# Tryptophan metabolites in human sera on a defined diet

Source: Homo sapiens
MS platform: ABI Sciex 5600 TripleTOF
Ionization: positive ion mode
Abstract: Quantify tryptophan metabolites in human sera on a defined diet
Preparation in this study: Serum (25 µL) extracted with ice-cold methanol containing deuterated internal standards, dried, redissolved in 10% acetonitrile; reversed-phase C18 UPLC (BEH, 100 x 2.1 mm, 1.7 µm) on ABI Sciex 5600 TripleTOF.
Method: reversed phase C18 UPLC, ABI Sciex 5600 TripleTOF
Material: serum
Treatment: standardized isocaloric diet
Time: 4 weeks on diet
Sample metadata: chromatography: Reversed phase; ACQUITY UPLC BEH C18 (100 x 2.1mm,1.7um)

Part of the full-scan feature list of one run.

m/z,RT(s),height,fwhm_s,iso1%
109.075,235,1.8e2,14,-
139.088,235,1.8e2,11,-
212.997,235,1.7e2,21,-
124.050,235,9.8e1,60,-
191.127,235,9.1e1,18,-
176.110,235,6.6e1,25,-
100.120,235,5.0e1,14,-
146.073,237,1.3e2,30,-
165.110,237,6.9e1,14,-
199.193,237,4.4e1,21,-
177.966,239,3.8e2,21,-
171.124,239,3.8e2,25,-
341.136,239,3.6e2,14,-
369.396,239,2.9e2,18,-
157.981,239,2.8e2,51,-
178.103,239,2.0e2,14,-
109.110,239,1.9e2,11,-
144.996,239,1.8e2,14,-
288.933,239,1.7e2,21,-
139.124,239,1.7e2,21,-
358.240,239,1.4e2,23,-
163.126,239,1.3e2,41,-
114.066,239,9.6e1,14,-
175.057,239,8.9e1,11,-
202.975,239,8.0e1,18,-
179.087,239,7.5e1,18,-
102.064,239,6.8e1,11,-
85.035,239,6.7e1,71,-
263.169,242,7.7e2,14,-
114.100,242,7.1e2,9,-
91.512,244,1.1e2,23,-
141.083,244,7.0e1,55,-
95.093,246,6.0e2,11,-
105.078,246,3.2e2,9,-
155.086,246,2.4e2,28,-
81.075,246,1.9e2,18,-
138.068,246,1.5e2,25,-
79.060,246,1.4e2,18,-
265.051,246,1.2e2,18,-
184.115,246,5.8e1,14,-
154.982,246,4.9e1,51,-
173.098,249,4.9e2,21,-
134.083,251,4.9e1,32,-
141.105,253,3.4e2,23,-
261.159,253,1.7e2,21,-
371.360,253,1.6e2,18,-
171.014,253,1.5e2,21,-
253.209,253,1.2e2,16,-
209.966,253,9.7e1,21,-
185.945,253,8.0e1,14,-
179.124,253,7.9e1,41,-
151.936,253,6.0e1,28,-
153.104,255,1.7e2,16,-
124.097,255,1.4e2,41,-
211.165,255,9.4e1,11,-
101.068,255,6.4e1,18,-
121.039,255,6.2e1,37,-
79.005,255,5.4e1,28,-
185.098,255,4.9e1,21,-
123.067,258,4.6e2,11,-
305.191,258,3.9e2,16,-
126.977,258,3.3e2,46,-
195.140,258,2.8e2,11,-
258.125,258,2.7e2,12,-
135.092,258,2.4e2,16,-
129.065,258,2.4e2,14,-
185.109,258,2.3e2,16,-
86.102,258,1.9e2,14,-
184.905,258,1.7e2,14,-
153.144,258,1.5e2,14,-
150.142,258,1.4e2,14,-
255.199,258,1.3e2,9,-
113.043,258,1.3e2,78,-
131.130,258,1.2e2,14,-
122.092,258,9.3e1,18,-
115.049,258,9.0e1,11,-
129.965,258,7.7e1,23,-
193.105,258,4.7e1,23,-
111.090,260,3.8e2,14,-
61.011,260,1.1e2,23,-
93.077,260,8.5e1,12,-
174.071,260,8.1e1,14,-
160.978,260,7.7e1,18,-
85.001,260,5.7e1,92,-
70.070,260,4.7e1,32,-
83.946,260,4.5e1,32,-
383.340,262,2.7e2,14,-
112.087,262,2.0e2,9,-
358.246,262,1.9e2,16,-
209.960,262,1.7e2,7,-
303.919,262,1.7e2,23,-
270.309,262,1.5e2,23,-
230.129,262,1.4e2,18,-
243.913,262,1.3e2,18,-
193.142,262,1.2e2,74,-
384.346,262,1.2e2,32,-
181.107,262,9.7e1,16,-
181.067,262,9.7e1,12,-
118.948,262,9.4e1,101,-
130.018,262,7.7e1,9,-
